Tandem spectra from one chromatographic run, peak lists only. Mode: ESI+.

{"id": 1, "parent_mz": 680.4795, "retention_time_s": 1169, "mz_array": [551.317, 607.376, 608.381, 663.441, 664.442], "intensity_array": [65, 241, 69, 1000, 392]}

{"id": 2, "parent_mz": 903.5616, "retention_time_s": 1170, "mz_array": [147.042, 269.206, 397.285, 409.344, 459.259, 515.241, 548.257, 575.252, 575.305, 576.264, 660.289, 661.282, 662.303, 885.541], "intensity_array": [136, 85, 78, 90, 166, 135, 100, 1000, 170, 164, 76, 589, 185, 144]}

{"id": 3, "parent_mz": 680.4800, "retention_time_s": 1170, "mz_array": [495.259, 551.319, 552.318, 607.382, 608.384, 663.444, 664.448], "intensity_array": [28, 93, 21, 292, 68, 1000, 214]}

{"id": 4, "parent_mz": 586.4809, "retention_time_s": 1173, "mz_array": [139.073, 165.089, 312.256, 313.261, 327.246, 425.353, 429.366, 430.374, 431.376, 432.384, 550.484, 551.478], "intensity_array": [58, 335, 26, 40, 23, 38, 883, 1000, 361, 34, 28, 33]}

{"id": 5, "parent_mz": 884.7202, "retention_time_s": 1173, "mz_array": [239.234, 251.197, 313.268, 481.383, 491.368, 495.398, 507.359, 543.432, 547.464, 548.471, 559.430, 563.459, 799.669, 884.709], "intensity_array": [141, 164, 187, 194, 228, 626, 261, 143, 534, 129, 225, 312, 308, 1000]}

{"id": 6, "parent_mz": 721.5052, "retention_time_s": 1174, "mz_array": [121.099, 173.131, 173.140, 187.140, 191.174, 199.144, 285.220, 286.224, 287.213, 365.317, 366.324, 383.332, 685.539, 686.548], "intensity_array": [68, 101, 110, 87, 67, 85, 1000, 250, 65, 142, 78, 89, 237, 287]}

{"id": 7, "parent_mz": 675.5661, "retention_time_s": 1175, "mz_array": [95.085, 109.099, 201.163, 203.178, 205.193, 215.177, 217.189, 251.196, 252.201, 269.205, 299.268, 325.285, 407.360, 408.367], "intensity_array": [43, 76, 44, 60, 68, 51, 40, 1000, 76, 417, 54, 93, 435, 47]}

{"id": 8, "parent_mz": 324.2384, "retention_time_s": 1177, "mz_array": [121.012, 137.009, 137.039, 153.003, 155.012, 156.092, 169.023, 171.012, 189.013, 221.097, 223.118, 239.112, 289.196, 307.210], "intensity_array": [210, 396, 72, 147, 94, 50, 49, 1000, 51, 99, 565, 466, 142, 730]}

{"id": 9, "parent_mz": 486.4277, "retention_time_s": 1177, "mz_array": [137.130, 177.161, 191.178, 203.176, 205.192, 217.192, 231.206, 247.240, 257.225, 259.238, 299.267, 409.376, 410.380, 469.393], "intensity_array": [47, 60, 87, 46, 61, 72, 62, 68, 53, 110, 56, 1000, 182, 61]}

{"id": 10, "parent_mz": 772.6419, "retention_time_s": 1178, "mz_array": [109.099, 147.116, 149.130, 161.131, 191.177, 203.177, 205.192, 217.192, 325.284, 365.318, 407.360, 423.352, 441.367, 442.369], "intensity_array": [35, 30, 48, 35, 83, 61, 50, 33, 133, 32, 168, 40, 1000, 182]}

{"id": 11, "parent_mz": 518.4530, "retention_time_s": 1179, "mz_array": [147.042, 165.053, 166.056, 501.424, 502.426], "intensity_array": [325, 1000, 60, 313, 49]}

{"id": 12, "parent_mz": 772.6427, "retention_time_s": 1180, "mz_array": [109.099, 123.115, 135.115, 149.129, 161.131, 191.177, 201.162, 203.178, 205.194, 217.192, 325.285, 407.362, 441.368, 442.370], "intensity_array": [52, 37, 46, 48, 48, 89, 37, 74, 49, 47, 171, 203, 1000, 177]}

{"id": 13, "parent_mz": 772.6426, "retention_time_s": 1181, "mz_array": [109.100, 147.115, 149.130, 161.130, 191.178, 203.177, 205.193, 217.193, 229.192, 325.285, 407.364, 423.356, 441.368, 442.370], "intensity_array": [51, 43, 51, 59, 89, 82, 46, 40, 48, 140, 208, 38, 1000, 199]}

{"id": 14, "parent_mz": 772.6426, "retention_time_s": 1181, "mz_array": [135.116, 147.115, 149.131, 161.131, 191.176, 203.178, 205.193, 229.191, 325.285, 407.362, 408.366, 423.355, 441.368, 442.373], "intensity_array": [34, 34, 41, 46, 82, 75, 53, 40, 110, 190, 35, 41, 1000, 177]}

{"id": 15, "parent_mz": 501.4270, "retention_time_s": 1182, "mz_array": [147.042, 148.044, 165.053, 166.054, 229.140, 501.424], "intensity_array": [446, 30, 1000, 55, 34, 214]}

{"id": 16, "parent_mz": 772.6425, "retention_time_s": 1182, "mz_array": [109.098, 135.114, 147.116, 149.130, 161.132, 191.178, 203.176, 205.192, 217.194, 229.192, 325.286, 407.361, 441.368, 442.371], "intensity_array": [43, 40, 39, 45, 52, 103, 77, 58, 44, 38, 128, 167, 1000, 189]}

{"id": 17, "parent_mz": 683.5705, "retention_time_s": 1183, "mz_array": [95.083, 137.134, 189.161, 191.175, 221.153, 239.161, 240.167, 243.192, 257.170, 257.219, 258.171, 409.378, 410.380, 665.537], "intensity_array": [138, 139, 115, 118, 125, 1000, 298, 127, 601, 121, 105, 394, 145, 108]}

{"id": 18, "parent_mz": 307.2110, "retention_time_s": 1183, "mz_array": [93.034, 107.043, 121.013, 137.011, 152.999, 155.021, 164.033, 171.014, 221.102, 222.095, 223.113, 239.108, 307.211], "intensity_array": [77, 119, 276, 379, 433, 143, 105, 1000, 212, 93, 139, 165, 230]}

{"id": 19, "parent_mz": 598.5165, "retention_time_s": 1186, "mz_array": [109.099, 137.130, 149.133, 155.101, 163.150, 173.118, 205.190, 217.192, 219.209, 259.242, 271.238, 285.260, 409.379, 410.380], "intensity_array": [91, 168, 80, 58, 70, 159, 59, 88, 67, 162, 92, 71, 1000, 157]}

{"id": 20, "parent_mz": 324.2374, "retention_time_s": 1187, "mz_array": [121.015, 137.008, 153.003, 155.022, 155.968, 157.000, 171.015, 189.024, 205.107, 221.096, 223.117, 230.256, 239.112, 307.212], "intensity_array": [343, 245, 400, 241, 51, 80, 1000, 52, 99, 76, 443, 63, 389, 392]}

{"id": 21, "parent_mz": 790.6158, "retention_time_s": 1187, "mz_array": [119.088, 133.101, 135.111, 145.101, 187.148, 299.270, 317.281, 383.365, 393.350, 395.362, 396.366, 397.378, 411.357, 412.357], "intensity_array": [35, 32, 46, 37, 38, 87, 157, 34, 111, 559, 96, 31, 1000, 140]}

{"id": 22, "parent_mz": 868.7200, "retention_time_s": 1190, "mz_array": [95.086, 491.370, 495.400, 496.401, 505.395, 509.413, 536.448, 543.437, 547.466, 548.476, 559.426, 799.681, 800.674, 815.679], "intensity_array": [189, 497, 921, 165, 247, 209, 172, 180, 1000, 189, 348, 532, 189, 215]}

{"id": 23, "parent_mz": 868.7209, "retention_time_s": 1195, "mz_array": [95.086, 481.388, 491.376, 495.406, 496.405, 505.392, 509.423, 543.440, 547.474, 548.478, 559.444, 799.685, 800.688, 815.681], "intensity_array": [142, 123, 432, 1000, 177, 174, 180, 177, 775, 153, 265, 426, 143, 126]}

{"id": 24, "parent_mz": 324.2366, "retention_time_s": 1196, "mz_array": [83.086, 121.012, 137.006, 139.024, 153.002, 155.020, 171.017, 189.030, 205.106, 221.103, 223.120, 239.114, 289.212, 307.209], "intensity_array": [67, 208, 135, 94, 389, 451, 1000, 57, 203, 162, 560, 308, 88, 800]}

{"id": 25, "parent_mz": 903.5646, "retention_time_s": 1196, "mz_array": [147.043, 279.230, 297.249, 315.255, 409.376, 443.283, 460.229, 461.291, 479.299, 520.241, 575.258, 606.290, 607.280, 903.565], "intensity_array": [222, 38, 65, 28, 52, 23, 29, 84, 180, 45, 38, 103, 33, 1000]}

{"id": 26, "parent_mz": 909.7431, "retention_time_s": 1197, "mz_array": [119.087, 277.218, 348.142, 366.150, 464.236, 467.371, 479.341, 481.368, 547.485, 563.453, 563.465, 563.479, 631.495, 909.743], "intensity_array": [320, 388, 592, 592, 1000, 295, 448, 373, 854, 340, 540, 320, 340, 839]}

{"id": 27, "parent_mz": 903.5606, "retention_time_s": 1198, "mz_array": [147.044, 297.237, 479.298, 519.237, 520.242, 521.247, 548.276, 575.258, 593.267, 605.268, 606.282, 607.283, 886.549, 903.560], "intensity_array": [41, 13, 30, 22, 69, 13, 16, 33, 14, 13, 133, 29, 14, 1000]}

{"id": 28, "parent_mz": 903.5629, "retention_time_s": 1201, "mz_array": [147.043, 460.228, 515.239, 519.231, 520.249, 548.280, 575.260, 593.274, 605.267, 606.285, 607.272, 635.284, 886.549, 903.563], "intensity_array": [16, 12, 12, 16, 78, 15, 45, 16, 17, 159, 25, 10, 14, 1000]}

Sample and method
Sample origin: Euphorbia abdelkuri
MS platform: maXis
Method: LC-MS/MS reverse phase C18, ESI positive, qTOF maXis II
Extract: ethyl acetate then acetonitrile
Material: whole plant, pooled specimens
Setting: botanical garden greenhouse
Project: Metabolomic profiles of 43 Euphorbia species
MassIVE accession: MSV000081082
